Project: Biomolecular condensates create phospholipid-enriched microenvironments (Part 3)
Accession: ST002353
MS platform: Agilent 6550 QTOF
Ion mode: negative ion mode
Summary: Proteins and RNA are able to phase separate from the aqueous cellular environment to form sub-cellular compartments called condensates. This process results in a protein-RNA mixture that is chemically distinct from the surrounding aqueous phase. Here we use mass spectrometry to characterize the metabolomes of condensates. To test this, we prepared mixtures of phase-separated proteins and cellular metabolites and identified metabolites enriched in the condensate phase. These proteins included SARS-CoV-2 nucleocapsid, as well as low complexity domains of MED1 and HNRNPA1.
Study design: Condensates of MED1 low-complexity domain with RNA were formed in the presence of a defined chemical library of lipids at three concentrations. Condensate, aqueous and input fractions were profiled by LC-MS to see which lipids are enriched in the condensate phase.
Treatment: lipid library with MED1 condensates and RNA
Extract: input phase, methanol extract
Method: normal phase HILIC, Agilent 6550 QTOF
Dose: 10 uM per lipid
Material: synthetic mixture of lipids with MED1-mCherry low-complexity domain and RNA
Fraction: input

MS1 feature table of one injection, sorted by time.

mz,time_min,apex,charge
256.236,27.65,1.2e4,-
192.015,27.67,1.5e4,-
275.057,27.67,1.1e4,-
276.994,27.68,1.6e4,-
157.088,27.68,1.3e4,-
141.092,27.68,1.1e4,-
185.155,27.78,1.4e4,-
942.211,27.81,1.2e4,-
633.185,27.81,1.1e4,-
209.028,27.83,1.5e4,-
277.145,27.83,1.2e4,-
326.991,27.83,1.2e4,-
159.939,27.91,1.5e4,-
325.166,27.98,1.2e4,-
256.236,27.98,1.1e4,-
129.092,28.00,1.3e4,-
373.009,28.06,1.3e4,-
972.139,28.06,1.3e4,-
42.002,28.10,1.3e4,-
295.156,28.10,1.2e4,-
179.071,28.18,1.1e4,-
185.155,28.20,1.2e4,-
265.180,28.20,1.2e4,-
177.016,28.26,1.7e4,-
131.071,28.31,1.4e4,-
129.092,28.34,1.2e4,-
289.252,28.36,1.5e4,-
185.155,28.46,1.2e4,-
349.057,28.53,1.3e4,-
133.010,28.56,1.3e4,-
297.006,28.64,1.2e4,-
252.998,28.82,1.3e4,-
188.025,28.84,1.3e4,-
